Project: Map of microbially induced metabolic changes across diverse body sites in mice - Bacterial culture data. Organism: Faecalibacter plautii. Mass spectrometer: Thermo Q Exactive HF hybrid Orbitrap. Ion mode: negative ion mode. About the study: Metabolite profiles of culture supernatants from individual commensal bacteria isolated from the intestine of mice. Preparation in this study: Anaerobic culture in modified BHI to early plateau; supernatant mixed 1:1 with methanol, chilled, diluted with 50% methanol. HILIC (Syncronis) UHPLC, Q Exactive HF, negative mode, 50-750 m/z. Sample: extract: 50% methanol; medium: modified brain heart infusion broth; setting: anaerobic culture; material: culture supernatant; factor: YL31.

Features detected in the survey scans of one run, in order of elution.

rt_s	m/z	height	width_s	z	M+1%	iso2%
323	438.165	5.1e4	4	1	27	-
323	625.300	6.4e4	5	1	30	-
323	469.228	3.9e4	4	1	22	-
323	279.088	2.2e4	8	-	-	-
323	182.874	2.1e4	7	-	-	-
323	157.013	1.9e4	7	-	-	-
323	240.054	1.5e4	6	-	-	-
323	158.014	1.1e4	32	-	-	-
324	92.929	1.9e4	30	-	-	-
324	185.949	1.7e4	11	-	-	-
324	321.075	1.1e4	10	-	-	-
325	273.108	1.0e5	5	1	11	-
325	296.099	9.1e4	4	1	13	-
325	217.082	2.0e4	6	-	-	-
325	415.164	1.7e4	5	-	-	-
325	282.069	1.7e4	5	-	-	-
325	250.059	1.5e4	5	-	-	-
325	372.155	1.3e4	3	-	-	-
325	110.036	1.1e4	83	-	-	-
325	111.008	8.7e4	7	-	-	-
325	196.072	6.2e4	5	-	-	-
325	291.097	3.9e4	5	-	-	-
325	414.161	3.0e4	4	-	-	-
325	463.179	2.2e4	6	-	-	-
325	260.087	1.5e4	5	-	-	-
326	496.192	1.8e4	3	-	-	-
327	514.192	9.5e4	4	1	31	-
327	382.100	6.1e4	4	-	-	-
327	171.040	3.9e4	12	-	-	-
327	237.045	3.2e4	5	-	-	-
327	595.271	3.1e4	4	-	-	-
327	498.218	1.7e4	4	-	-	-
327	536.174	1.7e4	3	-	-	-
327	359.912	1.6e4	5	-	-	-
327	455.070	1.4e4	3	-	-	-
327	262.067	1.0e5	5	1	8	-
327	235.048	9.2e4	5	-	-	-
327	201.821	9.0e4	2	-	-	-
327	421.132	8.7e4	5	-	-	-
327	484.177	8.4e4	5	1	17	8
327	200.069	6.3e4	5	-	-	-
327	298.996	6.3e4	5	1	13	101
327	345.001	5.8e4	5	-	-	-
327	345.092	5.3e4	7	1	15	-
327	283.032	5.2e4	7	-	-	-
327	311.085	4.7e4	6	-	-	-
327	257.030	4.4e4	8	-	-	-
327	221.053	3.6e4	6	-	-	-
327	401.130	3.2e4	3	-	-	-
327	335.046	3.2e4	6	-	-	-
327	326.983	3.1e4	5	-	-	-
327	306.069	3.1e4	7	-	-	-
327	197.807	2.9e4	6	-	-	-
327	203.818	2.8e4	5	-	-	-
327	269.038	2.8e4	11	-	-	-
327	161.056	2.6e4	7	-	-	-
327	629.265	2.2e4	4	-	-	-
327	195.810	2.2e4	6	-	-	-
327	302.992	2.1e4	5	-	-	-
327	494.176	2.0e4	4	-	-	-
327	328.113	1.8e4	5	-	-	-
327	293.994	1.8e4	5	-	-	-
327	259.027	1.7e4	7	-	-	-
327	350.090	1.7e4	4	-	-	-
327	560.234	1.6e4	4	-	-	-
327	361.909	1.5e4	5	-	-	-
327	289.040	1.4e4	6	-	-	-
327	339.999	1.3e4	5	-	-	-
327	273.001	1.3e4	5	-	-	-
327	361.135	1.3e4	3	-	-	-
327	322.978	1.2e4	7	-	-	-
327	199.804	1.2e4	6	-	-	-
327	289.103	1.2e4	7	-	-	-
327	475.218	1.1e4	3	-	-	-
328	118.050	2.3e4	7	-	-	-
329	330.111	6.6e4	4	1	16	20
329	89.040	2.1e4	13	-	-	-
329	300.979	1.1e4	3	-	-	-
329	224.762	1.1e5	4	-	-	-
329	268.752	1.1e5	6	-	-	-
329	220.766	6.6e4	4	-	-	-
329	180.812	4.9e4	7	-	-	-
329	180.813	4.8e4	6	-	-	-
329	272.748	3.8e4	6	-	-	-
329	226.760	2.6e4	4	-	-	-
329	182.810	2.0e4	6	-	-	-
329	344.145	1.7e4	6	-	-	-
329	255.821	1.2e4	5	-	-	-
329	148.904	1.1e4	5	-	-	-
329	146.906	1.1e4	7	-	-	-
330	356.127	1.1e5	5	1	18	-
330	274.056	1.0e5	6	1	10	-
330	203.819	9.3e4	7	-	-	-
330	305.080	7.0e4	4	1	13	-
330	328.150	6.2e4	4	1	16	-
330	262.995	5.8e4	6	-	-	-
330	260.997	5.6e4	6	-	-	-
330	225.087	3.9e4	29	-	-	-
330	260.979	2.8e4	6	-	-	-
330	258.981	2.7e4	6	-	-	-
